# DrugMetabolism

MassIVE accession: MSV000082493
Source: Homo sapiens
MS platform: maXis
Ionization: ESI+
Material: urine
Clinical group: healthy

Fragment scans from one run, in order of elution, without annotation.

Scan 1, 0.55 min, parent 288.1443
85.0231 (85), 116.0788 (68), 129.0988 (67), 151.0405 (70), 155.9972 (50), 173.1284 (81), 229.0692 (79), 230.0641 (47), 286.1282 (68), 288.1452 (999)

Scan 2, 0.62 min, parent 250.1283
84.0387 (93), 96.0394 (77), 126.0512 (999), 127.0532 (75), 138.0512 (344), 144.0626 (352), 168.0631 (269), 186.0746 (863), 204.0859 (825), 205.0905 (113)

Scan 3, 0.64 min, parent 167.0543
110.0307 (31), 120.0770 (238), 121.0797 (35), 131.0441 (9), 149.0572 (14), 167.0545 (999)

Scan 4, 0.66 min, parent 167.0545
110.0312 (22), 120.0771 (288), 121.0814 (44), 167.0547 (999)

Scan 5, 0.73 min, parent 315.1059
75.0443 (62), 116.0561 (131), 149.0574 (999), 149.0981 (62), 150.0581 (252), 155.9724 (88), 162.0467 (67), 171.0633 (59), 298.0503 (86), 313.0600 (94)

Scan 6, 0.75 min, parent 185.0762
113.9567 (63), 114.9509 (52), 123.0753 (61), 129.9781 (58), 143.9807 (50), 159.9679 (50), 160.9679 (52), 166.0872 (146), 181.9480 (58), 185.0776 (999)

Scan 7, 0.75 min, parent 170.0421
82.0317 (60), 94.0244 (264), 95.0076 (716), 111.0217 (64), 124.0359 (999), 127.0133 (50), 152.0296 (190), 152.0998 (57), 158.0254 (54), 170.0429 (513)

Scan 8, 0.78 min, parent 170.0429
84.0767 (50), 94.0217 (157), 95.0080 (994), 96.0242 (43), 124.0348 (999), 125.0397 (47), 143.9739 (74), 149.0271 (214), 152.0310 (532), 170.0419 (762)

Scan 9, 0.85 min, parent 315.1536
85.0236 (81), 122.0120 (68), 149.0570 (999), 150.0613 (63), 163.1108 (86), 181.0692 (93), 185.0722 (91), 232.9793 (179), 254.1037 (61), 264.1468 (96)

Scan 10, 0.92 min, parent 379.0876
83.0173 (51), 151.0587 (101), 203.0516 (197), 221.0619 (43), 224.0201 (63), 270.0246 (51), 285.0357 (49), 292.8918 (54), 377.1759 (58), 379.0856 (999)

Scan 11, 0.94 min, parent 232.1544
85.0251 (325), 146.9541 (42), 171.9005 (39), 173.0801 (184), 174.0923 (62), 188.0720 (80), 188.0995 (62), 201.9568 (41), 230.1373 (60), 232.1561 (999)

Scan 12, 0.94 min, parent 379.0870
151.1080 (84), 177.1119 (56), 203.0515 (186), 204.0659 (115), 221.0683 (56), 256.0871 (62), 316.9206 (68), 324.0806 (82), 349.9868 (56), 379.0862 (999)

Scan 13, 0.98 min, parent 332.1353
121.0606 (144), 141.0135 (114), 141.0537 (46), 149.0576 (999), 150.0577 (63), 170.9926 (69), 218.0965 (49), 226.0423 (47), 231.1358 (47), 288.1449 (55)

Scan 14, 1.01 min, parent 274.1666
98.9813 (78), 167.0071 (63), 170.9744 (108), 172.9494 (55), 185.1044 (58), 214.9466 (65), 231.0214 (55), 231.9794 (70), 258.0706 (63), 274.1657 (999)

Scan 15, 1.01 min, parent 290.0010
85.0268 (845), 208.9657 (794), 213.0735 (743), 231.0826 (922), 232.0817 (589), 243.1206 (718), 247.1096 (589), 248.9705 (999), 266.9924 (641), 272.9778 (641)

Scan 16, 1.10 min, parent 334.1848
106.0323 (51), 137.0572 (58), 149.0556 (999), 150.0604 (107), 155.0618 (81), 157.0828 (61), 187.9437 (42), 222.0338 (40), 234.0149 (40), 334.1895 (109)

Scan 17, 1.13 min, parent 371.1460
141.0173 (107), 142.9430 (80), 160.0742 (373), 161.0747 (100), 178.0836 (999), 220.1000 (93), 221.0977 (166), 318.0905 (178), 335.1177 (83), 336.1097 (607)

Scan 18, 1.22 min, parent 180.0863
113.9825 (21), 119.0177 (28), 121.0216 (172), 124.9923 (20), 131.9947 (25), 151.0396 (23), 155.0133 (36), 156.0310 (24), 173.0236 (35), 180.0856 (999)

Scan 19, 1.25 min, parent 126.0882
84.9558 (165), 99.0902 (89), 126.0893 (999)

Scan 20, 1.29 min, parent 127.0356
99.0403 (189), 100.0289 (36), 127.0368 (999)

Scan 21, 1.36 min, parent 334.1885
85.0246 (61), 105.0272 (53), 137.0572 (63), 145.0454 (87), 149.0570 (999), 150.0596 (95), 188.0721 (57), 256.0621 (49), 332.1687 (95), 334.1885 (944)

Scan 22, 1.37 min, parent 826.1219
188.0670 (187), 205.0759 (45), 205.1000 (147), 206.0966 (49), 622.0306 (999), 623.0274 (103)

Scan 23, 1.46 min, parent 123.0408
95.0451 (999), 96.0481 (104), 123.0391 (649)

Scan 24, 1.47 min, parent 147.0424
92.0469 (37), 105.0353 (39), 118.0583 (45), 119.0446 (155), 122.0142 (61), 124.0605 (49), 147.0417 (999)

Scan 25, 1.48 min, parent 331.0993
149.0576 (999), 150.0594 (112), 196.0942 (61), 199.0340 (47), 209.0298 (52), 229.0661 (52), 241.0997 (109), 286.1470 (55), 287.0893 (90), 331.1015 (64)

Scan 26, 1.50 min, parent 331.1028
116.0729 (53), 137.0580 (53), 149.0571 (999), 155.0648 (147), 215.1048 (60), 223.0755 (86), 239.1221 (60), 241.1005 (114), 269.9736 (56), 285.1607 (54)

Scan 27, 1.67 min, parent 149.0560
105.0286 (168), 149.0569 (999)

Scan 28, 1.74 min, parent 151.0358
89.0534 (58), 104.0028 (74), 127.0342 (52), 132.0027 (58), 134.0432 (126), 137.0149 (93), 151.0375 (999)

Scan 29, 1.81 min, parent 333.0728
133.0436 (92), 141.0093 (198), 149.0562 (984), 158.1214 (174), 159.1214 (109), 167.0783 (80), 169.0057 (352), 170.0093 (154), 201.0304 (999), 203.0402 (83)

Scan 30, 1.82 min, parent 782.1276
144.0786 (999), 161.1048 (756), 162.1053 (142), 250.9629 (61), 501.8539 (64), 560.0120 (64), 622.0346 (214), 623.0297 (84), 644.0218 (64), 668.3342 (75)
